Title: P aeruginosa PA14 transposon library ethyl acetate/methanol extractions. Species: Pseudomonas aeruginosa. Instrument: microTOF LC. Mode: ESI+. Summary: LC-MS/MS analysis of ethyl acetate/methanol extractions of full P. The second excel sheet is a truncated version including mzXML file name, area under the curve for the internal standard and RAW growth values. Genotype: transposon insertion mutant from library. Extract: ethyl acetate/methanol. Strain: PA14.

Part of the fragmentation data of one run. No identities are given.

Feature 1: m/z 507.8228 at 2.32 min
110.076, 16.0%;
155.097, 38.6%;
191.095, 21.7%;
217.123, 100.0%;
237.123, 18.6%;
245.104, 18.0%;
266.132, 36.0%;
267.130, 18.0%;
276.112, 15.7%;
300.161, 16.9%;
314.171, 35.1%;
328.188, 17.1%;
345.174, 24.6%;
346.156, 42.6%;
363.181, 22.9%;
456.198, 27.4%;
473.228, 18.9%;
474.217, 23.1%

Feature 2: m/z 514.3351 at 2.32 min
159.079, 7.8%;
183.153, 4.3%;
187.076, 15.8%;
229.160, 100.0%;
230.164, 12.7%;
284.126, 4.6%

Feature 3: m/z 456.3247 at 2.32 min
70.070, 15.6%;
115.094, 19.7%;
169.138, 31.5%;
197.133, 49.5%;
198.122, 30.2%;
214.137, 13.9%;
226.125, 100.0%;
227.129, 30.5%;
230.122, 26.1%;
242.156, 50.8%;
243.143, 41.7%;
244.139, 15.9%;
260.162, 33.6%;
325.154, 16.3%;
340.194, 51.2%;
341.193, 13.6%;
357.220, 92.5%;
360.191, 25.1%

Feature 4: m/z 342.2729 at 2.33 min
70.067, 7.9%;
84.083, 10.9%;
149.007, 7.1%;
167.129, 12.4%;
183.154, 15.0%;
188.056, 7.4%;
201.052, 6.5%;
201.125, 6.2%;
206.127, 7.6%;
211.219, 7.6%;
229.011, 9.7%;
229.160, 100.0%;
230.163, 33.8%;
231.169, 8.2%;
258.086, 6.8%;
294.164, 6.2%;
312.220, 7.9%;
322.199, 11.2%

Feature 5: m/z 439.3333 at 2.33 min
70.071, 9.3%;
86.100, 10.9%;
183.155, 100.0%;
184.152, 19.3%;
195.069, 10.9%;
201.121, 15.8%;
211.148, 60.4%;
212.152, 15.4%;
228.094, 8.4%;
229.161, 55.6%;
230.160, 34.4%;
244.119, 10.9%;
254.139, 10.9%;
265.128, 8.4%;
275.132, 16.1%;
299.149, 11.3%;
301.158, 9.3%;
326.211, 56.9%

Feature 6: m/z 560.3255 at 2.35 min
120.085, 7.5%;
141.106, 23.1%;
169.100, 36.2%;
217.138, 10.5%;
245.119, 100.0%;
246.122, 13.9%;
263.148, 4.4%;
316.172, 10.0%;
317.177, 4.6%;
392.186, 10.0%;
547.028, 4.3%

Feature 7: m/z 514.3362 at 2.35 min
155.093, 13.1%;
159.074, 15.0%;
178.104, 7.9%;
183.150, 7.6%;
196.085, 8.7%;
213.122, 7.6%;
229.160, 100.0%;
230.153, 7.9%;
244.162, 8.4%;
251.069, 8.4%;
266.136, 9.2%;
267.115, 20.7%;
286.152, 12.6%;
288.118, 8.7%;
349.171, 8.1%;
376.658, 9.2%;
396.178, 7.6%;
400.286, 9.4%

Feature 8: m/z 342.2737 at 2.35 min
84.051, 8.4%;
110.034, 6.0%;
116.072, 13.4%;
163.081, 6.2%;
164.075, 5.6%;
169.143, 5.6%;
178.045, 5.3%;
183.158, 17.3%;
197.131, 6.8%;
198.090, 5.3%;
207.117, 6.2%;
209.121, 6.2%;
213.122, 7.0%;
217.152, 5.8%;
225.123, 7.6%;
229.160, 100.0%;
230.165, 11.7%;
244.149, 5.3%

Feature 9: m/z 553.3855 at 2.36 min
70.071, 6.9%;
133.064, 6.2%;
183.157, 6.7%;
195.082, 14.9%;
197.131, 7.4%;
211.152, 27.9%;
212.105, 32.4%;
229.161, 100.0%;
230.145, 10.6%;
244.143, 12.2%;
245.135, 8.6%;
267.128, 8.2%;
268.142, 9.7%;
308.176, 8.6%;
309.153, 12.2%;
325.188, 27.0%;
326.193, 16.6%;
440.252, 19.1%

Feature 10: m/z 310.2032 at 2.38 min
70.068, 14.5%;
84.089, 15.3%;
85.092, 4.9%;
104.057, 16.7%;
120.085, 31.0%;
129.105, 8.6%;
130.092, 19.2%;
147.118, 37.1%;
153.104, 8.3%;
209.133, 9.4%;
217.141, 55.5%;
218.141, 5.4%;
226.161, 16.4%;
227.148, 6.1%;
244.169, 100.0%;
245.160, 17.7%;
300.172, 16.2%;
301.172, 5.2%

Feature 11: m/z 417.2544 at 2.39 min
70.029, 9.4%;
70.072, 15.4%;
72.090, 8.7%;
116.069, 7.5%;
120.087, 29.6%;
127.090, 100.0%;
155.087, 100.0%;
156.084, 20.2%;
157.105, 6.7%;
158.089, 7.9%;
185.174, 10.3%;
189.097, 7.0%;
217.138, 10.1%;
244.168, 7.0%;
275.168, 7.0%;
281.203, 7.9%;
284.139, 8.4%;
351.103, 7.0%

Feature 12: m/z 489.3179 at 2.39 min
70.070, 14.9%;
102.054, 13.5%;
116.075, 18.1%;
136.081, 32.0%;
137.081, 15.7%;
183.155, 58.4%;
199.105, 13.3%;
211.147, 66.2%;
212.152, 16.1%;
229.119, 9.1%;
233.133, 100.0%;
234.133, 12.3%;
261.127, 85.9%;
279.138, 55.5%;
344.188, 10.9%;
346.223, 10.7%;
374.213, 11.1%;
386.657, 9.7%

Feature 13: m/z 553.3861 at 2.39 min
70.072, 5.6%;
167.085, 13.9%;
183.153, 14.1%;
184.116, 13.0%;
195.081, 7.5%;
211.151, 11.5%;
212.107, 24.6%;
229.161, 100.0%;
239.147, 9.4%;
267.141, 8.1%;
308.173, 8.9%;
309.155, 11.7%;
325.190, 34.4%;
326.203, 5.6%;
343.205, 14.0%;
354.178, 5.0%;
440.255, 13.0%;
441.248, 6.8%

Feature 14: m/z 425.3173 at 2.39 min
70.068, 11.5%;
86.102, 11.7%;
116.078, 10.3%;
169.140, 47.0%;
183.154, 61.1%;
184.152, 12.8%;
185.104, 8.5%;
197.134, 40.0%;
198.134, 8.3%;
211.149, 100.0%;
212.150, 8.3%;
213.159, 7.6%;
215.145, 21.6%;
229.148, 15.7%;
243.034, 7.9%;
268.146, 7.9%;
292.192, 7.4%;
310.114, 8.5%

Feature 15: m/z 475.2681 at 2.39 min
70.070, 16.6%;
86.100, 7.0%;
111.059, 4.8%;
159.098, 5.4%;
160.099, 11.2%;
171.082, 23.8%;
211.145, 6.1%;
213.085, 5.4%;
219.086, 20.7%;
229.158, 100.0%;
244.149, 5.9%;
247.136, 5.0%;
298.190, 5.9%;
320.656, 5.0%;
360.203, 5.2%;
363.185, 5.0%;
398.249, 6.1%;
404.160, 6.1%

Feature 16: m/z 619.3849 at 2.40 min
102.060, 6.2%;
104.061, 13.1%;
120.086, 9.6%;
147.117, 9.8%;
188.073, 8.6%;
201.107, 10.2%;
217.142, 9.1%;
229.104, 13.8%;
244.172, 100.0%;
259.138, 6.5%;
268.136, 6.0%;
293.105, 7.4%;
303.164, 6.0%;
376.172, 18.1%;
377.179, 6.9%;
391.239, 12.9%;
404.173, 6.0%;
488.282, 11.2%

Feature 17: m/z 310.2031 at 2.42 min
70.071, 25.3%;
84.085, 19.1%;
104.058, 11.4%;
105.063, 8.2%;
120.086, 25.0%;
129.110, 8.2%;
130.092, 16.0%;
147.119, 49.6%;
154.076, 6.9%;
203.109, 6.0%;
214.165, 6.3%;
217.136, 28.3%;
226.157, 15.2%;
227.155, 14.7%;
244.170, 100.0%;
245.136, 6.3%;
300.174, 17.8%;
301.174, 7.8%

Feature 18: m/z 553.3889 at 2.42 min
167.087, 8.0%;
183.153, 17.2%;
184.111, 8.8%;
195.080, 7.1%;
211.150, 14.5%;
212.109, 41.8%;
229.160, 100.0%;
230.164, 8.9%;
239.145, 4.6%;
267.138, 9.8%;
307.180, 4.9%;
308.163, 7.3%;
309.152, 20.7%;
325.192, 19.3%;
326.182, 10.3%;
343.203, 10.1%;
440.254, 21.1%;
441.258, 5.6%

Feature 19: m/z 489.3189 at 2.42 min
70.068, 8.3%;
86.101, 11.2%;
116.075, 16.2%;
136.080, 40.3%;
183.155, 72.0%;
211.149, 63.0%;
212.149, 16.7%;
233.133, 100.0%;
234.134, 11.2%;
245.137, 11.6%;
261.131, 78.7%;
262.131, 16.1%;
263.144, 14.8%;
279.138, 46.0%;
280.141, 7.4%;
281.141, 8.2%;
374.211, 9.1%;
376.194, 16.3%

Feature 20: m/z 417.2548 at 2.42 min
70.070, 8.8%;
101.077, 7.4%;
116.080, 9.8%;
127.096, 22.5%;
129.109, 8.0%;
155.087, 100.0%;
156.084, 8.2%;
189.089, 7.7%;
241.100, 7.7%;
244.168, 11.4%;
248.128, 19.1%;
263.128, 11.9%;
274.160, 8.0%;
284.139, 7.7%;
297.101, 8.8%;
305.945, 8.2%;
354.179, 7.7%;
400.171, 8.8%

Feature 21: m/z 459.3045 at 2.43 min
70.069, 14.1%;
86.100, 4.4%;
98.067, 4.3%;
102.060, 4.8%;
120.082, 4.3%;
141.138, 4.7%;
154.083, 5.4%;
167.118, 6.0%;
169.139, 36.9%;
195.115, 11.4%;
197.125, 11.0%;
213.131, 5.1%;
263.144, 100.0%;
264.146, 23.1%;
360.200, 78.6%;
361.198, 18.5%;
413.270, 5.4%;
455.340, 5.7%

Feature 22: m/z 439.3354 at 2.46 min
70.070, 14.9%;
86.100, 7.9%;
126.059, 4.9%;
183.154, 30.0%;
184.155, 5.5%;
211.150, 37.1%;
229.161, 100.0%;
230.161, 21.6%;
326.211, 70.2%;
327.211, 7.1%

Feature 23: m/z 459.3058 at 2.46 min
70.071, 6.0%;
72.085, 6.8%;
167.121, 9.1%;
169.137, 27.8%;
195.115, 7.8%;
196.112, 4.3%;
197.133, 22.8%;
229.165, 6.3%;
263.144, 100.0%;
264.149, 25.7%;
265.145, 4.7%;
348.192, 6.7%;
360.197, 91.3%;
361.200, 18.4%

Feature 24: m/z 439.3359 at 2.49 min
70.070, 14.6%;
86.102, 7.6%;
98.063, 6.7%;
183.155, 36.9%;
184.155, 4.1%;
195.116, 4.7%;
211.150, 30.4%;
229.160, 100.0%;
230.164, 13.6%;
326.214, 65.0%;
327.213, 7.2%

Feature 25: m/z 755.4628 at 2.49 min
167.085, 9.6%;
184.115, 10.2%;
212.107, 71.2%;
213.111, 8.6%;
226.120, 7.9%;
229.160, 100.0%;
230.162, 14.4%;
316.154, 10.2%;
343.202, 11.8%;
355.167, 7.0%;
361.680, 6.0%;
413.206, 8.8%;
423.227, 6.3%;
440.256, 54.8%;
441.258, 13.4%;
507.246, 5.8%;
510.233, 9.1%;
527.255, 10.0%

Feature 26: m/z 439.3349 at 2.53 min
70.070, 18.0%;
86.101, 22.9%;
98.065, 6.9%;
116.075, 7.7%;
126.056, 4.1%;
183.153, 62.1%;
184.154, 7.3%;
195.119, 4.8%;
211.148, 65.2%;
212.146, 4.3%;
229.161, 100.0%;
230.162, 17.7%;
326.211, 71.8%;
327.218, 10.4%

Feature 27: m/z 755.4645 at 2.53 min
167.086, 4.8%;
184.115, 9.4%;
203.073, 4.1%;
212.107, 51.9%;
213.106, 9.0%;
229.160, 100.0%;
230.158, 12.0%;
309.154, 8.5%;
316.155, 8.7%;
325.194, 4.5%;
343.200, 6.3%;
413.203, 5.0%;
440.256, 50.4%;
441.253, 10.5%;
482.228, 6.0%;
510.222, 4.4%;
527.249, 9.4%

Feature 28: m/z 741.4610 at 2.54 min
70.070, 14.9%;
120.089, 14.6%;
155.083, 15.4%;
183.152, 40.5%;
217.138, 32.4%;
230.118, 100.0%;
231.120, 15.9%;
240.177, 13.3%;
245.130, 19.8%;
252.141, 17.7%;
302.138, 11.7%;
337.231, 67.6%;
338.233, 15.4%;
365.225, 45.7%;
484.297, 43.3%;
485.303, 14.4%;
512.288, 32.9%;
724.383, 17.0%

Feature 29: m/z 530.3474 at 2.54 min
70.064, 7.7%;
120.089, 14.7%;
127.093, 11.1%;
173.137, 7.5%;
196.076, 8.7%;
217.139, 14.0%;
225.132, 8.2%;
229.160, 100.0%;
240.171, 6.7%;
252.141, 8.7%;
284.144, 14.9%;
286.179, 10.4%;
302.159, 9.6%;
322.199, 8.9%;
337.221, 8.0%;
342.132, 9.9%;
383.232, 13.5%;
416.711, 10.8%

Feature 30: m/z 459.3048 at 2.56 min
70.070, 24.1%;
72.088, 4.1%;
98.069, 5.7%;
167.126, 7.9%;
169.138, 48.8%;
195.122, 5.5%;
197.132, 7.8%;
201.133, 4.0%;
233.131, 4.9%;
245.119, 4.1%;
247.106, 4.1%;
263.145, 100.0%;
264.150, 11.7%;
328.141, 4.2%;
348.199, 5.0%;
360.196, 75.1%;
361.199, 8.8%;
433.268, 4.5%

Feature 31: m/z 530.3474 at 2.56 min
127.095, 18.2%;
132.103, 8.2%;
155.090, 18.0%;
156.090, 8.0%;
185.156, 8.5%;
215.146, 13.7%;
222.910, 8.0%;
229.162, 100.0%;
230.157, 9.0%;
240.174, 8.2%;
274.170, 9.2%;
286.176, 20.4%;
296.147, 11.0%;
383.232, 10.0%;
385.655, 9.5%;
418.235, 9.7%;
448.538, 8.7%;
499.578, 12.5%

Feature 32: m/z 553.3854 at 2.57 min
84.048, 7.3%;
167.094, 6.9%;
183.150, 6.2%;
199.078, 6.0%;
200.141, 10.0%;
211.147, 12.4%;
213.076, 7.1%;
214.044, 6.7%;
228.136, 7.1%;
229.161, 79.8%;
230.161, 15.5%;
231.121, 6.0%;
293.094, 6.2%;
324.250, 7.1%;
325.158, 7.8%;
326.210, 100.0%;
327.217, 24.0%;
437.190, 6.7%

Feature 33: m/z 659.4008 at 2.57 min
142.109, 9.7%;
169.102, 49.4%;
199.110, 16.2%;
217.133, 25.6%;
227.102, 41.6%;
229.123, 11.2%;
245.136, 16.2%;
247.135, 27.5%;
264.143, 12.2%;
299.168, 9.7%;
344.185, 100.0%;
344.293, 10.0%;
345.180, 20.0%;
360.210, 10.9%;
392.179, 10.3%;
489.246, 10.6%;
491.257, 18.8%;
514.274, 14.7%

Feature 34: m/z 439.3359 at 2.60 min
70.070, 11.4%;
86.100, 20.8%;
98.066, 4.8%;
116.076, 12.3%;
183.155, 100.0%;
184.156, 9.5%;
211.150, 87.9%;
212.150, 12.5%;
229.160, 35.5%;
230.159, 4.5%;
324.232, 6.5%;
326.214, 11.5%

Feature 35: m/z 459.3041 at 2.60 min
70.069, 12.9%;
98.065, 15.9%;
126.062, 15.9%;
154.084, 8.3%;
169.137, 49.8%;
195.118, 8.9%;
197.138, 30.8%;
213.130, 7.9%;
244.169, 11.9%;
263.145, 100.0%;
264.149, 11.9%;
294.187, 9.9%;
318.219, 11.3%;
360.200, 89.7%;
361.199, 42.8%;
362.189, 7.7%;
364.221, 22.2%;
421.174, 8.5%

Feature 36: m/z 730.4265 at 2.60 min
70.070, 7.1%;
129.107, 7.2%;
147.117, 9.6%;
217.137, 28.8%;
226.161, 21.7%;
244.171, 100.0%;
245.171, 4.5%;
340.140, 22.1%;
391.248, 5.2%;
459.204, 5.2%;
488.289, 14.7%

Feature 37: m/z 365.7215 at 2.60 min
70.072, 18.2%;
94.071, 9.7%;
120.082, 9.4%;
129.109, 8.6%;
130.092, 13.0%;
147.118, 23.5%;
167.086, 100.0%;
168.986, 10.8%;
180.032, 9.1%;
195.084, 8.6%;
215.091, 18.0%;
217.134, 28.2%;
226.157, 18.2%;
227.110, 19.3%;
232.149, 9.1%;
239.106, 8.8%;
244.174, 32.9%;
245.160, 9.1%

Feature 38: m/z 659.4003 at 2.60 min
120.089, 10.3%;
141.112, 9.3%;
169.100, 68.8%;
199.109, 24.2%;
217.133, 12.0%;
227.108, 47.1%;
229.127, 14.5%;
245.128, 9.9%;
247.136, 11.2%;
298.149, 9.3%;
316.175, 9.3%;
326.174, 15.3%;
344.186, 100.0%;
345.187, 24.0%;
374.169, 10.5%;
428.822, 7.0%;
491.250, 11.4%;
588.320, 17.2%

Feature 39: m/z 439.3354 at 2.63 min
70.071, 10.3%;
86.101, 14.6%;
98.064, 7.9%;
116.073, 12.0%;
183.154, 80.8%;
184.157, 9.8%;
211.149, 100.0%;
212.154, 10.4%;
229.161, 31.0%;
230.160, 4.7%;
324.232, 10.7%;
326.212, 16.3%

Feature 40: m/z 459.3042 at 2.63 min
70.070, 19.8%;
72.085, 9.2%;
169.138, 38.5%;
183.150, 7.5%;
195.120, 19.0%;
197.135, 14.5%;
198.144, 8.7%;
202.039, 8.9%;
217.143, 12.0%;
227.127, 7.5%;
232.130, 9.6%;
263.145, 94.9%;
264.144, 17.8%;
348.196, 7.5%;
360.200, 100.0%;
361.206, 15.7%;
364.225, 8.4%;
439.153, 9.4%

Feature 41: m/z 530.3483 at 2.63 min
70.070, 5.9%;
120.086, 10.0%;
127.091, 20.9%;
155.087, 17.8%;
183.152, 8.0%;
217.138, 13.4%;
229.161, 100.0%;
230.161, 18.8%;
245.136, 7.5%;
286.181, 13.4%;
287.191, 4.2%;
302.149, 5.4%;
338.229, 5.5%;
383.236, 26.5%;
384.240, 7.3%;
393.225, 5.7%;
443.255, 4.2%

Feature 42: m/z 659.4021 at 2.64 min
70.070, 5.9%;
120.089, 7.7%;
141.104, 9.9%;
169.103, 34.3%;
199.113, 13.6%;
200.113, 7.9%;
217.139, 9.6%;
227.107, 51.3%;
229.123, 19.6%;
245.130, 9.6%;
316.173, 8.5%;
317.171, 7.0%;
326.180, 6.8%;
344.189, 100.0%;
345.191, 18.6%;
374.185, 6.4%;
491.257, 10.8%;
588.315, 9.8%

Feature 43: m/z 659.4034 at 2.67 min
70.071, 4.4%;
120.087, 8.1%;
141.107, 18.7%;
169.103, 37.7%;
199.113, 12.4%;
217.138, 6.8%;
227.108, 45.1%;
229.122, 13.9%;
245.130, 7.9%;
247.132, 6.7%;
316.170, 11.7%;
344.188, 100.0%;
345.190, 14.0%;
491.252, 13.8%

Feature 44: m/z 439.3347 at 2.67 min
86.101, 7.1%;
116.076, 10.6%;
183.156, 100.0%;
184.152, 7.1%;
211.151, 89.2%;
212.152, 10.3%;
229.160, 23.5%;
230.167, 4.2%;
324.231, 6.8%;
326.214, 22.6%

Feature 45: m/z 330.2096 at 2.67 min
70.068, 33.1%;
71.074, 16.7%;
72.085, 40.0%;
120.087, 24.5%;
148.060, 14.3%;
151.092, 13.5%;
152.081, 22.9%;
169.103, 100.0%;
183.113, 16.7%;
217.140, 73.0%;
218.141, 16.3%;
225.111, 22.9%;
233.151, 13.1%;
245.136, 29.0%;
270.166, 38.4%;
271.163, 20.4%;
298.159, 87.0%;
316.171, 37.5%

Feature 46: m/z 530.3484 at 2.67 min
127.091, 9.6%;
155.087, 25.1%;
156.084, 6.1%;
183.154, 8.2%;
217.138, 17.8%;
229.160, 100.0%;
230.162, 7.0%;
245.136, 11.0%;
274.161, 4.7%;
284.141, 6.4%;
285.140, 4.7%;
286.180, 22.0%;
302.151, 7.6%;
337.234, 6.5%;
371.215, 5.7%;
383.232, 17.1%;
405.186, 5.0%;
422.300, 4.7%

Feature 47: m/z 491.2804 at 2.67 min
104.060, 28.8%;
116.077, 16.7%;
120.090, 33.3%;
135.094, 18.1%;
181.099, 12.7%;
201.114, 32.2%;
217.141, 100.0%;
218.149, 10.7%;
229.107, 22.9%;
241.091, 9.9%;
243.077, 9.6%;
245.138, 64.1%;
263.145, 33.1%;
264.143, 13.8%;
360.199, 23.2%;
376.168, 41.5%;
377.165, 17.8%;
395.088, 9.9%

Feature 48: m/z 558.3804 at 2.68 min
70.070, 19.2%;
126.064, 9.7%;
167.120, 8.5%;
171.155, 11.8%;
195.116, 6.0%;
214.126, 6.2%;
263.146, 83.3%;
264.144, 20.3%;
360.198, 100.0%;
361.201, 12.6%;
361.315, 4.8%;
362.199, 7.5%

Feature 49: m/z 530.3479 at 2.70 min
120.089, 5.4%;
127.091, 20.3%;
155.086, 24.0%;
217.140, 7.2%;
229.161, 100.0%;
230.164, 5.7%;
245.126, 4.0%;
286.184, 8.5%;
376.221, 4.8%;
383.233, 15.1%

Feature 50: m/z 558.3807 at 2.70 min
171.155, 26.9%;
195.118, 9.8%;
197.131, 6.7%;
237.080, 4.2%;
263.145, 61.5%;
264.151, 11.5%;
265.149, 4.9%;
287.210, 4.3%;
360.197, 100.0%;
361.198, 24.4%;
362.196, 4.8%

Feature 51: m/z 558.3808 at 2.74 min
70.070, 16.0%;
72.090, 5.5%;
84.048, 5.9%;
98.063, 6.4%;
166.090, 4.9%;
195.119, 4.7%;
199.150, 6.7%;
229.164, 5.6%;
251.133, 4.9%;
263.143, 98.8%;
264.149, 18.7%;
266.115, 5.8%;
323.126, 6.7%;
328.164, 8.2%;
340.154, 5.8%;
354.167, 5.3%;
360.196, 100.0%;
361.201, 13.6%

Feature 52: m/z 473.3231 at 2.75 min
70.072, 6.5%;
114.096, 8.6%;
116.072, 9.4%;
168.117, 8.1%;
189.141, 7.6%;
197.149, 9.7%;
210.124, 9.4%;
215.137, 6.8%;
217.139, 36.0%;
229.157, 100.0%;
230.177, 11.5%;
245.136, 9.7%;
255.125, 7.8%;
263.139, 8.9%;
270.185, 7.6%;
326.152, 7.3%;
360.227, 10.2%;
403.097, 9.4%

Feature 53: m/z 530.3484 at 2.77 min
70.068, 4.4%;
120.087, 9.5%;
127.091, 17.7%;
155.087, 22.7%;
183.153, 5.1%;
217.141, 8.6%;
229.160, 100.0%;
230.163, 10.7%;
284.149, 4.2%;
286.182, 6.0%;
302.150, 4.1%;
383.238, 6.1%

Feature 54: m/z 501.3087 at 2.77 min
70.069, 22.9%;
120.089, 15.2%;
127.089, 10.9%;
136.080, 11.2%;
155.087, 31.8%;
183.154, 37.8%;
204.136, 17.9%;
213.089, 33.0%;
217.139, 30.8%;
229.110, 10.9%;
230.120, 100.0%;
233.139, 23.8%;
245.134, 14.5%;
252.141, 13.0%;
261.127, 16.0%;
318.144, 12.3%;
337.231, 38.0%;
365.226, 13.0%

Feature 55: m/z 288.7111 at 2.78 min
70.069, 12.8%;
86.100, 9.5%;
96.085, 8.7%;
107.072, 9.0%;
110.076, 100.0%;
111.084, 7.1%;
116.074, 21.3%;
117.083, 8.0%;
175.063, 16.1%;
176.077, 7.3%;
178.138, 69.7%;
181.111, 14.0%;
206.131, 11.6%;
211.108, 8.3%;
213.150, 9.0%;
223.161, 60.1%;
234.135, 11.3%;
251.158, 18.0%

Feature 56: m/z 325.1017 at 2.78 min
70.064, 5.9%;
101.030, 6.9%;
103.029, 5.5%;
128.068, 5.7%;
138.014, 5.7%;
146.034, 61.2%;
149.108, 6.5%;
159.092, 6.5%;
162.040, 6.5%;
172.047, 51.6%;
174.061, 5.3%;
180.053, 10.8%;
181.051, 5.3%;
190.036, 100.0%;
192.042, 9.4%;
197.119, 6.3%;
206.041, 5.5%;
210.081, 6.3%

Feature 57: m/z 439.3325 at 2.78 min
70.070, 9.2%;
86.100, 11.7%;
98.063, 7.5%;
116.077, 9.2%;
126.060, 7.3%;
156.164, 8.0%;
159.068, 7.1%;
183.157, 26.3%;
184.152, 7.3%;
211.150, 14.6%;
229.158, 100.0%;
230.166, 11.2%;
231.172, 7.5%;
313.145, 10.2%;
326.214, 62.5%;
327.224, 10.7%;
348.159, 10.0%;
351.653, 7.3%

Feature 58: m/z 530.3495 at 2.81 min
70.070, 4.2%;
120.087, 4.9%;
127.092, 17.2%;
155.086, 24.9%;
229.162, 100.0%;
230.163, 17.5%;
284.146, 4.9%;
302.157, 4.9%

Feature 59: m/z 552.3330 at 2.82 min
147.076, 11.3%;
183.154, 12.0%;
211.158, 16.1%;
229.161, 19.7%;
290.123, 13.1%;
296.146, 11.3%;
340.189, 12.0%;
342.140, 27.4%;
343.151, 10.6%;
350.996, 14.6%;
404.237, 11.7%;
438.218, 27.4%;
439.199, 100.0%;
439.887, 15.7%;
440.207, 40.5%;
441.238, 13.5%;
457.684, 11.7%;
476.250, 11.0%

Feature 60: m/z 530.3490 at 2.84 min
70.068, 7.2%;
127.092, 20.1%;
155.087, 24.2%;
217.137, 4.9%;
229.161, 100.0%;
230.163, 9.8%;
245.133, 4.1%;
284.145, 5.7%
